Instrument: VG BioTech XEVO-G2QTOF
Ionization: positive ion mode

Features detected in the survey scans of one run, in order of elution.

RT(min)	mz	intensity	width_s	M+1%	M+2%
5.07	604.265	3.7e2	2	-	-
5.07	648.180	3.5e2	0	-	-
5.07	666.172	3.4e2	1	-	-
5.07	529.201	7.6e2	2	-	-
5.07	763.124	4.8e2	1	-	-
5.07	225.147	3.1e2	1	-	-
5.08	1251.337	3.8e2	1	-	-
5.08	586.252	3.2e2	1	-	-
5.08	1151.322	6.0e2	2	-	-
5.08	1151.343	7.9e2	1	-	-
5.08	1152.364	4.3e2	2	-	-
5.08	725.368	7.8e2	2	-	-
5.08	491.180	6.6e2	1	-	-
5.08	763.137	4.2e2	4	-	-
5.08	589.130	3.3e2	1	-	-
5.09	1169.358	8.0e2	2	65	-
5.09	481.187	7.3e2	3	21	-
5.09	630.275	5.4e2	2	-	-
5.09	648.161	3.2e2	1	-	-
5.09	610.158	5.0e2	1	-	-
5.09	749.291	3.1e2	3	-	-
5.09	1169.341	5.8e2	2	-	-
5.09	589.143	4.4e2	1	-	-
5.09	761.136	3.5e2	1	-	-
5.10	546.209	5.4e2	4	-	-
5.10	547.198	4.3e2	3	-	-
5.11	627.159	6.8e2	2	-	-
5.11	163.039	4.4e2	5	-	-
5.11	1250.328	3.2e2	0	-	-
5.11	529.189	6.0e2	1	-	-
5.11	1256.354	4.6e2	1	-	-
5.11	485.247	5.6e2	1	-	-
5.11	1250.300	4.0e2	1	-	-
5.11	1257.386	3.9e2	1	82	-
5.12	158.000	4.1e2	1	-	-
5.12	158.958	4.8e2	1	-	-
5.12	1256.365	5.5e2	1	76	-
5.13	545.205	8.2e2	1	-	-
5.13	529.198	3.9e2	1	-	-
5.13	635.218	5.6e2	1	-	-
5.13	595.184	4.1e2	3	-	-
5.14	254.152	4.4e2	1	-	-
5.14	627.172	3.2e2	1	-	-
5.14	626.154	4.1e2	1	-	-
5.14	595.194	4.0e2	1	-	-
5.15	648.183	5.2e2	0	-	-
5.15	642.183	3.2e2	1	-	-
5.16	818.262	8.1e2	1	-	-
5.16	818.297	8.8e2	1	-	-
5.16	625.147	5.6e2	1	-	-
5.16	625.171	6.2e2	1	-	-
5.16	609.159	4.6e2	3	-	-
5.17	511.184	4.3e2	1	-	-
5.17	820.272	3.2e2	1	-	-
5.17	649.198	3.1e2	1	-	-
5.18	511.191	7.7e2	1	-	-
5.18	820.286	6.1e2	1	32	-
5.18	492.186	5.4e2	1	-	-
5.18	614.189	4.9e2	1	-	-
5.18	314.137	5.8e2	3	-	-
5.18	511.182	3.8e2	1	23	-
5.18	492.175	8.2e2	4	-	-
5.19	820.276	4.5e2	1	-	-
5.19	642.195	4.7e2	3	-	-
5.19	663.119	3.5e2	2	-	-
5.19	646.253	6.9e2	3	-	-
5.19	463.177	3.3e2	1	-	-
5.19	649.182	7.8e2	2	-	-
5.19	633.209	3.5e2	3	-	-
5.19	649.175	8.6e2	3	-	-
5.19	1017.363	5.3e2	1	-	-
5.19	642.181	4.7e2	3	-	-
5.20	511.194	5.2e2	2	-	-
5.20	590.136	4.6e2	3	-	-
5.22	111.020	7.8e2	6	-	-
5.22	439.282	5.2e2	2	-	-
5.23	110.019	4.1e2	3	-	-
5.23	158.002	5.1e2	6	-	-
5.23	110.021	4.1e2	2	-	-
5.23	481.199	3.4e2	1	-	-
5.24	112.017	3.5e2	3	-	-
5.24	648.169	4.0e2	1	-	-
5.24	169.977	3.1e2	6	-	-
5.25	723.347	6.9e2	1	-	-
5.25	764.280	3.2e2	1	-	-
5.25	158.004	4.8e2	1	-	-
5.25	449.105	3.1e2	2	-	-
5.25	576.291	3.6e2	1	-	-
5.25	186.958	3.3e2	2	-	-
5.25	611.182	5.8e2	1	-	-
5.26	597.200	6.5e2	1	-	-
5.26	642.191	5.4e2	2	33	-
5.27	597.191	5.5e2	1	47	-
5.27	610.180	6.6e2	1	-	-
5.27	627.167	3.7e2	0	-	-
5.27	636.314	4.5e2	1	40	-
5.28	608.166	4.6e2	1	-	-
5.28	484.206	4.2e2	0	-	-
5.28	1217.327	3.2e2	1	-	-
5.28	598.205	4.0e2	2	-	-
5.28	819.279	3.3e2	1	-	-
5.29	597.194	7.9e2	2	-	-
5.29	494.176	4.3e2	1	-	-
5.29	209.152	3.1e2	1	-	-
5.29	529.210	6.2e2	1	-	-
5.29	762.287	6.1e2	1	-	-
5.29	818.270	4.9e2	3	-	-
5.30	513.198	5.3e2	3	-	-
5.30	749.127	3.7e2	2	-	-
5.30	495.194	4.5e2	2	-	-
5.30	818.295	4.2e2	2	44	-
5.30	485.214	3.2e2	1	-	-
5.30	763.277	3.2e2	1	-	-
5.30	467.192	5.5e2	1	-	-
5.30	529.204	8.2e2	1	-	-
5.30	597.204	6.0e2	1	-	-
5.30	595.169	3.7e2	1	-	-
5.30	598.200	3.3e2	1	47	-
5.31	607.143	5.1e2	1	-	-
5.31	1119.352	6.8e2	1	-	-
5.31	1039.402	4.5e2	1	-	-
5.31	183.137	3.3e2	2	-	-
5.31	530.220	3.3e2	2	-	-
5.31	466.196	8.6e2	2	-	-
5.31	745.128	3.5e2	1	-	-
5.31	467.171	6.5e2	3	-	-
5.31	612.163	3.1e2	2	-	-
5.32	747.132	5.9e2	1	-	-
5.32	1218.358	3.3e2	2	-	-
5.32	574.147	3.1e2	1	-	-
5.32	475.177	6.6e2	3	-	-
5.32	1120.332	3.7e2	1	-	-
5.32	632.180	3.7e2	2	-	-
5.32	573.143	6.3e2	3	-	-
5.32	1218.323	6.9e2	1	44	-
5.32	449.198	4.1e2	4	-	-
5.32	1120.375	4.0e2	2	-	-
5.32	1039.372	3.7e2	1	-	-
5.33	612.172	3.1e2	1	-	-
5.33	1120.356	4.5e2	3	39	-
5.33	495.188	3.8e2	2	-	-
5.33	163.039	4.2e2	3	-	-
5.33	530.208	3.5e2	1	-	-
5.34	1217.337	7.6e2	1	-	-
5.34	529.225	3.8e2	1	-	-
5.34	761.246	3.6e2	1	-	-
5.34	484.201	8.5e2	1	-	-
5.34	737.343	7.1e2	1	-	-
5.34	747.141	5.6e2	3	50	-
5.34	631.279	4.6e2	1	47	-
5.34	155.106	3.3e2	1	-	-
5.34	466.191	7.2e2	3	-	-
5.34	221.153	3.1e2	2	-	-
5.34	552.238	4.5e2	1	-	-
5.34	738.334	3.9e2	1	-	-
5.35	484.206	8.6e2	2	-	-
5.35	1119.373	4.8e2	1	-	-
5.35	209.152	4.2e2	2	-	-
5.35	495.196	3.7e2	1	-	-
5.35	761.274	3.4e2	2	-	-
5.36	631.267	3.2e2	1	-	-
5.36	466.199	5.9e2	1	-	-
5.36	738.346	4.2e2	2	31	-
5.36	1139.378	4.2e2	1	-	-
5.37	630.282	7.2e2	1	-	-
5.37	1138.381	4.5e2	1	-	-
5.37	303.137	3.5e2	2	-	-
5.38	112.018	4.3e2	1	-	-
5.38	761.268	3.3e2	1	59	-
5.38	484.199	4.4e2	1	-	-
5.38	630.272	5.2e2	1	-	-
5.38	185.152	5.3e2	2	-	-
5.39	130.966	3.4e2	1	-	-
5.39	761.256	4.1e2	3	-	-
5.39	630.262	3.9e2	1	-	-
5.39	611.164	3.8e2	1	-	-
5.39	554.251	4.5e2	2	-	-
5.40	613.191	3.1e2	2	-	-
5.41	593.164	3.7e2	1	-	-
5.41	442.266	3.4e2	3	-	-
5.41	579.182	3.1e2	1	-	-
5.41	511.205	4.2e2	2	-	-
5.42	158.004	4.4e2	1	-	-
5.42	648.414	7.7e2	2	38	-
5.42	503.219	3.6e2	1	-	-
5.42	158.002	5.3e2	7	-	-
5.42	609.155	4.8e2	1	-	-
5.42	112.017	3.2e2	2	-	-
5.43	579.188	5.2e2	1	-	-
5.43	567.235	4.6e2	1	28	-
5.43	110.020	4.0e2	2	-	-
5.43	568.215	3.2e2	1	-	-
5.43	648.395	3.5e2	1	-	-
5.43	503.201	3.8e2	1	-	-
5.43	130.008	3.1e2	2	-	-
5.43	155.106	3.3e2	4	-	-
5.44	609.163	4.7e2	2	-	-
5.44	509.176	6.5e2	1	-	-
5.45	579.197	3.9e2	1	-	-
5.46	186.955	3.1e2	2	-	-
5.46	591.166	4.1e2	1	-	-
5.46	638.206	4.1e2	1	-	-
5.46	513.236	5.6e2	1	-	-
5.46	130.007	4.0e2	2	-	-
5.47	510.185	3.6e2	1	-	-
5.47	466.261	4.7e2	2	-	-
5.47	487.197	3.2e2	1	-	-
5.48	638.196	7.4e2	1	-	-
5.48	510.175	4.5e2	2	-	-
5.48	111.020	8.5e2	7	-	-
5.48	169.085	3.2e2	1	-	-
5.48	112.018	3.6e2	3	-	-
5.49	442.264	3.3e2	1	-	-
5.49	510.193	3.1e2	2	-	-
5.49	638.188	5.8e2	1	-	-
5.49	591.147	4.4e2	2	-	-
5.50	163.038	4.2e2	5	-	-
5.50	510.185	4.8e2	1	-	-
5.50	1151.360	4.7e2	0	-	-
5.50	511.190	3.9e2	1	-	-
5.50	499.192	3.2e2	1	-	-
5.51	1169.348	4.1e2	1	-	-
5.51	593.169	8.6e2	2	-	-
5.51	547.200	4.5e2	2	-	-
5.51	191.141	3.6e2	2	-	-
5.52	529.211	6.8e2	1	-	-
5.52	1251.316	4.3e2	1	59	-
5.52	667.188	8.2e2	3	-	-
5.52	503.207	3.2e2	5	-	-
5.53	1250.293	8.3e2	1	-	-
5.53	1170.362	7.2e2	0	-	-
5.53	1252.327	3.3e2	1	-	-
5.53	499.189	7.9e2	1	-	-
5.53	1053.376	5.4e2	1	-	-
5.53	763.118	3.7e2	0	-	-
5.53	568.218	8.1e2	4	-	-
5.53	1171.374	3.1e2	2	-	-
5.54	1054.377	5.2e2	3	-	-
5.54	761.126	3.4e2	1	42	-
5.54	1053.360	6.5e2	2	-	-
5.54	530.198	3.5e2	1	-	-
5.54	567.218	3.3e2	3	-	-
5.54	499.197	8.5e2	4	-	-
5.54	1249.343	6.8e2	1	-	-
5.54	586.241	5.2e2	0	-	-
5.54	1153.318	4.4e2	2	-	-
5.54	631.281	3.6e2	3	-	-
5.55	763.132	4.9e2	2	-	-
5.55	1053.398	4.3e2	2	-	-
5.55	1154.354	4.3e2	2	-	-
5.55	1071.374	4.7e2	2	-	-
5.55	259.204	3.2e2	1	29	-
5.56	586.225	4.3e2	1	-	-
5.56	1251.308	6.3e2	1	-	-
5.57	667.181	5.6e2	1	-	-
5.57	628.168	3.8e2	2	-	-
5.57	547.206	6.3e2	5	-	-
5.57	630.267	6.3e2	2	-	-
5.57	763.123	4.0e2	1	42	-
5.57	1249.273	3.6e2	1	-	-
5.58	481.187	4.0e2	1	-	-
5.58	668.194	3.2e2	1	-	-
5.58	530.201	3.2e2	1	27	-
5.58	1169.361	6.3e2	1	-	-
5.58	510.179	4.1e2	1	-	-
5.59	763.136	6.2e2	1	-	-
5.59	1250.297	3.7e2	1	-	-
5.59	1170.341	4.0e2	1	-	-
5.59	1249.325	4.6e2	1	-	-
5.60	566.221	3.1e2	1	-	-
5.60	546.211	6.1e2	1	-	-
5.60	163.038	3.4e2	1	-	-
5.60	763.128	3.9e2	1	58	-
5.62	608.164	4.1e2	1	-	-
5.62	169.085	3.6e2	4	-	-
5.63	608.143	3.4e2	2	-	-
5.63	579.190	8.1e2	3	-	-
5.64	169.977	3.7e2	3	-	-
5.64	130.965	3.2e2	1	-	-
5.64	545.208	3.6e2	2	-	-
5.65	674.214	3.8e2	1	63	-
5.67	607.139	3.9e2	1	-	-
5.67	139.112	3.8e2	3	-	-
5.67	110.019	3.2e2	1	-	-
5.68	491.169	5.2e2	1	-	-
5.69	112.017	6.0e2	1	-	-
5.70	544.211	4.9e2	1	-	-
5.70	491.167	7.3e2	1	-	-
5.71	539.190	4.3e2	2	-	-
5.71	463.172	3.8e2	1	-	-
5.71	130.008	4.2e2	1	-	-
5.71	463.178	3.5e2	1	-	-
5.71	636.325	7.5e2	2	51	-
5.71	112.018	5.2e2	4	-	-
5.71	110.019	4.1e2	3	-	-
5.71	595.186	3.5e2	3	-	-
5.71	512.199	3.8e2	2	39	-
5.71	158.002	7.1e2	7	-	-
5.71	565.151	4.2e2	2	-	-
5.71	512.207	4.1e2	1	36	-
5.71	493.187	3.8e2	3	-	-
5.71	492.177	3.7e2	3	-	-
5.71	646.273	3.7e2	2	-	-
5.72	549.210	4.3e2	4	41	-
5.72	528.197	4.9e2	2	-	-
5.75	139.111	3.3e2	2	-	-
5.75	110.020	4.0e2	2	-	-
5.76	504.207	6.2e2	1	-	-
5.77	509.191	4.5e2	1	39	103
5.77	548.206	6.5e2	2	-	-
5.77	599.216	4.5e2	1	-	-
5.77	130.006	4.0e2	1	-	-
5.78	690.229	4.9e2	2	36	-
5.78	450.248	3.5e2	1	-	-
5.78	421.240	3.6e2	2	-	-
5.78	690.211	3.6e2	1	-	-
5.78	579.184	4.1e2	1	-	-
5.79	548.198	6.2e2	3	-	-
5.79	421.237	4.1e2	2	-	-
5.79	385.219	5.9e2	3	-	-
5.79	504.208	4.6e2	1	-	-
5.79	582.228	3.1e2	1	-	-
5.80	579.192	5.5e2	3	-	-
5.80	233.133	4.2e2	2	-	-
5.81	432.216	6.1e2	1	-	-
5.81	632.284	3.4e2	1	-	-
5.83	233.130	3.2e2	1	-	-
5.83	130.008	3.4e2	3	-	-
5.84	450.242	5.6e2	1	-	-
5.84	1137.351	3.9e2	0	-	-
5.84	285.632	3.2e2	1	-	-
5.85	610.272	3.5e2	1	-	-
5.85	675.331	3.3e2	1	-	-
5.85	612.177	6.0e2	1	-	-
5.85	614.270	5.9e2	1	-	-
5.86	747.135	5.7e2	1	-	-
5.86	749.136	3.6e2	1	-	-
5.87	1039.412	3.5e2	1	-	-
5.87	513.207	4.7e2	1	-	-
5.87	614.271	7.1e2	2	-	-
5.87	1121.343	4.4e2	1	-	-
5.87	503.208	4.2e2	1	-	-
5.87	1220.395	3.2e2	1	-	-
5.88	1141.371	3.5e2	1	-	-
5.88	651.194	8.4e2	4	-	-
5.88	503.217	3.3e2	1	-	-
5.88	1217.306	7.8e2	2	82	-
5.88	1040.401	4.8e2	1	-	-
5.88	747.152	4.2e2	1	-	-
5.88	465.189	3.4e2	1	-	-
5.89	591.150	4.2e2	2	-	-
5.89	1040.386	5.2e2	1	-	-
5.89	1219.313	4.5e2	0	-	-
5.89	563.197	6.1e2	3	-	-
5.90	493.195	4.4e2	1	29	-
5.90	1039.365	4.3e2	1	-	-
5.90	745.131	3.4e2	1	-	-
5.90	1039.398	8.2e2	3	-	-
5.90	747.135	6.4e2	2	-	-
5.90	513.200	5.0e2	3	-	-
5.90	493.180	4.8e2	1	-	-
5.90	111.017	3.9e2	0	-	-
5.90	1121.363	6.0e2	2	34	-
5.90	163.037	3.2e2	1	-	-
5.91	749.138	3.3e2	3	-	-
5.91	493.188	3.6e2	1	28	-
5.91	563.187	4.0e2	1	-	-
5.91	1040.412	3.9e2	1	-	-
5.91	459.165	6.6e2	2	-	-
5.91	163.038	4.2e2	2	-	-
5.91	1040.397	4.0e2	1	-	-
5.91	1218.355	3.1e2	1	-	-
5.91	747.154	4.0e2	1	-	-
5.91	612.253	3.3e2	1	-	-
5.92	530.219	6.4e2	1	-	-
5.92	493.182	3.4e2	1	-	-
5.93	1140.347	4.3e2	1	-	-
5.93	1217.351	3.9e2	1	-	-
5.93	513.196	3.6e2	2	-	-
5.93	531.197	3.9e2	1	-	-
5.93	530.197	3.3e2	1	-	-
5.93	531.215	3.3e2	1	-	-
5.93	747.143	6.3e2	0	-	-
5.94	643.392	3.4e2	2	-	-
5.94	747.132	5.2e2	2	-	-
5.94	1039.379	3.3e2	1	-	-
5.94	1139.386	5.5e2	1	-	-
5.94	513.207	3.7e2	1	26	-
5.94	530.208	3.4e2	1	-	-
5.95	651.202	3.2e2	1	-	-
5.96	650.185	7.7e2	1	-	-
5.96	1138.376	6.2e2	1	-	-
5.97	612.177	3.2e2	1	-	-
5.97	563.207	4.7e2	1	-	-
5.97	650.203	5.4e2	1	-	-
5.97	163.038	4.6e2	1	-	-
5.98	545.188	3.2e2	1	-	-
5.99	511.197	6.0e2	1	-	-
6.00	564.196	6.9e2	2	-	-
6.01	662.253	6.4e2	2	57	-
